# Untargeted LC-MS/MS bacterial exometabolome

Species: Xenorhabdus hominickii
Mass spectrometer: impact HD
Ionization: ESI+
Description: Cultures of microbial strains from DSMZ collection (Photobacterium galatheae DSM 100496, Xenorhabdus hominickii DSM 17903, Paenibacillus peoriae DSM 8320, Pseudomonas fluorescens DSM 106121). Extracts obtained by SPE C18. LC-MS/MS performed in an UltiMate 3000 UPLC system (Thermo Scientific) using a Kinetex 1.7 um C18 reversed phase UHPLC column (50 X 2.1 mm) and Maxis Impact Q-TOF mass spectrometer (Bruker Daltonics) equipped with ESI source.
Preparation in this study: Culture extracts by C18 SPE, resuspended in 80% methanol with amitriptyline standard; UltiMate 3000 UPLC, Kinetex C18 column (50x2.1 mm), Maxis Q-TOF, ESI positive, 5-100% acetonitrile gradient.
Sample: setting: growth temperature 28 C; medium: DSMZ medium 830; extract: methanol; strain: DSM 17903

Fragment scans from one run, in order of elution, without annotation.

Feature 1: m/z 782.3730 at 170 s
SHORT (up to 8%): 663.3242
MEDIUM (8 to 33%): 240.0759 / 230.0906 / 341.1313 / 725.3456 / 724.8447 / 116.0296 / 253.1085 / 452.1681 / 346.1111 / 323.1211 / 725.8430 / 244.1069 / 231.0729 / 235.0949 / 609.3320
TALL (over 33%): 782.3749 / 110.0294

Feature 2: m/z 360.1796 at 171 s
SHORT (up to 8%): 163.0443 / 273.1068 / 121.0431 / 283.0911 / 264.1256 / 148.0420 / 170.0311 / 84.0327 / 114.0501
MEDIUM (8 to 33%): 263.1184 / 218.1108 / 213.0965 / 245.1068
TALL (over 33%): 217.1082 / 120.0408 / 116.0294 / 70.0134

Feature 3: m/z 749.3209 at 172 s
MEDIUM (8 to 33%): 567.2047 / 663.3252 / 240.0757 / 456.1671 / 727.3547 / 101.0269 / 440.1407 / 718.3476
TALL (over 33%): 439.1395 / 310.0872 / 282.0911 / 662.8240 / 253.1083 / 726.8542 / 116.0301 / 549.1878 / 110.0289 / 421.1286

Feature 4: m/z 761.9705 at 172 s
MEDIUM (8 to 33%): 691.2896 / 690.6226 / 156.0430 / 690.9599 / 681.2909 / 70.0132 / 681.6239 / 668.2224 / 609.3311
TALL (over 33%): 116.0291 / 729.3086 / 728.9737 / 729.6474 / 253.1070 / 761.9720 / 110.0291 / 603.6955 / 729.9792

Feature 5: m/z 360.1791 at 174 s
MEDIUM (8 to 33%): 283.0875 / 200.0673 / 227.0960 / 104.9912 / 213.0804 / 163.0424 / 241.0752 / 245.1055 / 263.1233 / 214.0840 / 274.1093
TALL (over 33%): 273.1046 / 120.0414 / 217.1083 / 70.0135 / 255.0921 / 116.0291 / 301.1017

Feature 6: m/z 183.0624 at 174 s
SHORT (up to 8%): 168.0360 / 116.0163 / 116.9444 / 98.9297 / 140.9734 / 134.9613 / 141.0198 / 118.9833 / 166.0338 / 156.0472 / 141.9654 / 145.9438 / 167.0239 / 119.9226 / 181.0423
MEDIUM (8 to 33%): 115.0137 / 142.0290
TALL (over 33%): 183.0623

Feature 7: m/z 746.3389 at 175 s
MEDIUM (8 to 33%): 465.1678 / 86.0489 / 265.0388 / 508.2721 / 724.3531 / 367.1868 / 606.2543 / 653.3202
TALL (over 33%): 234.0862 / 217.0573 / 493.1656 / 296.1069 / 394.0937 / 216.0733 / 395.1826 / 670.3442 / 324.1414 / 437.2328

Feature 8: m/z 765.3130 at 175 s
MEDIUM (8 to 33%): 657.2935 / 656.7922 / 682.3136 / 230.0887 / 717.8251 / 657.7902 / 756.3121 / 719.3264 / 244.1058 / 666.3011 / 681.8199 / 234.0863 / 719.8337 / 665.8001
TALL (over 33%): 716.3235 / 716.8239 / 717.3275 / 765.3160

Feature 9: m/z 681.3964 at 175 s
MEDIUM (8 to 33%): 538.3329 / 226.0930 / 454.2407 / 425.2444 / 567.3309 / 339.1886 / 568.3107 / 243.0885 / 211.1180 / 549.3027 / 408.2169 / 230.0878 / 200.1132 / 539.3340
TALL (over 33%): 453.2385 / 681.3956 / 340.1484 / 566.3279

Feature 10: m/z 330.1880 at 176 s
SHORT (up to 8%): 125.0329 / 80.9848 / 171.0479 / 100.0681 / 168.0489
MEDIUM (8 to 33%): 104.9911 / 229.1327 / 216.0648 / 158.0624 / 86.0493 / 70.0129 / 116.0305 / 185.0815 / 148.0276 / 72.0306 / 217.0963
TALL (over 33%): 149.0252 / 128.0683

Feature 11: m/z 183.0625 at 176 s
SHORT (up to 8%): 98.9297 / 116.9454 / 168.0360 / 140.9768 / 156.0485 / 116.0191 / 143.0328 / 152.9711 / 97.0338 / 122.0435 / 141.0173 / 169.0366 / 138.9807
MEDIUM (8 to 33%): 115.0130 / 142.0308
TALL (over 33%): 183.0623

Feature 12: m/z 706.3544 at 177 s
MEDIUM (8 to 33%): 227.0795 / 385.1984 / 326.1549 / 653.3171 / 228.1110 / 185.0635 / 671.3426
TALL (over 33%): 234.0860 / 413.1944 / 314.1180 / 217.0568 / 216.0729 / 324.1409 / 655.3317 / 526.2830 / 86.0488 / 670.3426 / 437.2312

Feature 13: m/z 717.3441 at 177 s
MEDIUM (8 to 33%): 655.3286 / 296.1083 / 120.0253 / 437.2278
TALL (over 33%): 314.1187 / 234.0854 / 413.1926 / 185.0645 / 217.0585 / 385.1987 / 217.0932 / 86.0490 / 157.0645 / 717.3452 / 227.0800 / 70.0134 / 216.0738 / 526.2828

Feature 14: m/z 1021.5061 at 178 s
SHORT (up to 8%): 725.3922 / 369.2034 / 567.3502 / 1004.4891
MEDIUM (8 to 33%): 595.3448 / 906.4984 / 284.1071 / 397.1967 / 924.5328 / 383.1854 / 724.3937 / 625.3196 / 793.4155 / 907.5067 / 497.2837
TALL (over 33%): 1021.5099 / 496.2710 / 923.5261

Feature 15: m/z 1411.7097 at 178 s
SHORT (up to 8%): 413.1929 / 758.3706 / 886.4174 / 1178.5874 / 526.2748 / 1178.6420
MEDIUM (8 to 33%): 742.3574 / 757.3752 / 672.3386 / 1179.6060 / 204.0598 / 524.2704 / 655.3334 / 366.1256 / 656.3390
TALL (over 33%): 670.3408 / 1411.7117 / 671.3386

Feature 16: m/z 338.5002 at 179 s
MEDIUM (8 to 33%): 84.0329 / 129.0626 / 177.0730 / 217.1088 / 120.0402 / 266.1424 / 130.0480 / 116.0297 / 70.0139 / 240.1074 / 149.0370 / 226.1052 / 169.0459 / 182.0520 / 175.0721
TALL (over 33%): 110.0290 / 244.1453 / 147.0775

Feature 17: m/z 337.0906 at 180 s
SHORT (up to 8%): 92.9992 / 139.0863 / 130.0475 / 292.9884 / 226.1311 / 167.0888
MEDIUM (8 to 33%): 244.1442 / 129.0632 / 70.0132 / 84.0334 / 120.0417 / 274.9732 / 147.0767 / 337.0926 / 248.1271 / 217.1084 / 266.1433
TALL (over 33%): 110.0290

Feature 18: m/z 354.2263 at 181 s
SHORT (up to 8%): 99.0550 / 354.2281 / 183.1555 / 211.1544 / 110.0288 / 69.0179 / 116.0658
MEDIUM (8 to 33%): 223.1211 / 86.0480 / 70.0130 / 257.1670 / 84.0331 / 168.1263 / 144.0654
TALL (over 33%): 167.1228 / 98.0514 / 195.1213

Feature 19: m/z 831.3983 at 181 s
MEDIUM (8 to 33%): 680.4017 / 779.4725 / 783.4068 / 226.0951 / 468.2398 / 438.2631 / 325.1732 / 828.4388 / 339.1904 / 581.3286 / 781.8650 / 786.3493 / 780.4738
TALL (over 33%): 831.3990 / 782.4088 / 785.3489 / 782.9088 / 567.3098

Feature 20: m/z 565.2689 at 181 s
MEDIUM (8 to 33%): 565.2725 / 502.2688 / 468.2364 / 361.6725 / 365.2084
TALL (over 33%): 217.1104 / 136.0383 / 233.1058 / 358.1219 / 261.1049 / 245.1035 / 110.0289 / 70.0138 / 226.0943 / 86.0489 / 120.0410 / 337.2094 / 408.1864

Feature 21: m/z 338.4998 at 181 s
MEDIUM (8 to 33%): 70.0133 / 229.1315 / 217.1087 / 84.0331 / 182.0809 / 120.0409 / 184.0795 / 274.1369 / 313.1720 / 240.1068 / 155.0573 / 245.1422 / 266.1419
TALL (over 33%): 110.0296 / 244.1429 / 147.0768 / 129.0632 / 130.0467

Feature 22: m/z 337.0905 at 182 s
SHORT (up to 8%): 102.0104 / 98.9307
MEDIUM (8 to 33%): 244.1429 / 147.0778 / 129.0650 / 70.0135 / 84.0336 / 120.0406 / 266.1418 / 130.0457 / 226.1320 / 292.9683 / 337.0894 / 111.0340 / 217.1110 / 155.0606 / 226.1036
TALL (over 33%): 110.0294

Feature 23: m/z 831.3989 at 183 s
MEDIUM (8 to 33%): 230.0901 / 829.4270 / 780.4677 / 828.4318 / 468.2401 / 438.2636 / 681.3989 / 786.3506 / 783.4099
TALL (over 33%): 831.4018 / 782.4110 / 782.9107 / 785.3456 / 567.3107 / 680.4036 / 779.4686 / 226.0948 / 325.1724

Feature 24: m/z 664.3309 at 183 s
MEDIUM (8 to 33%): 134.0331 / 521.2703 / 234.1007 / 206.1020 / 86.0482 / 391.2067 / 248.1367 / 226.0958 / 550.2685 / 381.1648 / 517.2747 / 374.2081
TALL (over 33%): 390.2028 / 408.1794 / 275.1311 / 247.1329 / 549.2646 / 664.3328

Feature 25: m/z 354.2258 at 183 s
MEDIUM (8 to 33%): 70.0141 / 211.1560 / 241.1307 / 257.1679 / 154.1263 / 223.1174 / 116.0306 / 110.0296 / 144.0663 / 134.0582 / 86.0488 / 191.0862 / 312.0681 / 83.9952 / 258.1662
TALL (over 33%): 167.1225 / 98.0520 / 195.1225

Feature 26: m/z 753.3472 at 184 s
MEDIUM (8 to 33%): 482.1852 / 353.1340 / 681.4026 / 468.2399 / 630.2420 / 581.3292 / 148.0260 / 580.1641 / 438.2636 / 552.3071 / 325.1374 / 277.0833
TALL (over 33%): 727.2218 / 629.2402 / 680.3995 / 567.3115 / 259.0714 / 728.2274

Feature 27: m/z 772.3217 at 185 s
MEDIUM (8 to 33%): 724.3339 / 673.8016 / 674.3033 / 680.3976 / 226.0940 / 722.7840 / 726.3432 / 765.1631 / 466.2480 / 230.0930 / 515.2446 / 581.3254 / 70.0134 / 567.3182 / 197.1010
TALL (over 33%): 723.3376 / 772.3215 / 723.8345

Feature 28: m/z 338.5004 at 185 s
MEDIUM (8 to 33%): 70.0140 / 130.0477 / 129.0637 / 197.1374 / 169.1381 / 217.1071 / 266.1388 / 184.0781 / 84.0331 / 245.1471 / 226.1304 / 111.0312 / 155.0573 / 248.1303 / 249.1118
TALL (over 33%): 110.0294 / 244.1443 / 147.0787

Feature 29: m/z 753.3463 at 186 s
MEDIUM (8 to 33%): 468.2385 / 581.3242 / 568.3120 / 482.1859 / 148.0256 / 226.0951 / 325.1323 / 244.1101 / 552.3102 / 325.1699
TALL (over 33%): 629.2434 / 727.2212 / 680.3992 / 567.3102 / 259.0723 / 728.2202 / 630.2464 / 681.3996

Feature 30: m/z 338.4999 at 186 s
MEDIUM (8 to 33%): 70.0135 / 130.0481 / 169.1386 / 120.0405 / 217.1091 / 84.0307 / 184.0801 / 266.1422 / 197.1370 / 155.0600 / 245.1455 / 116.0304 / 226.1066 / 98.0519
TALL (over 33%): 110.0287 / 244.1441 / 147.0775 / 129.0630
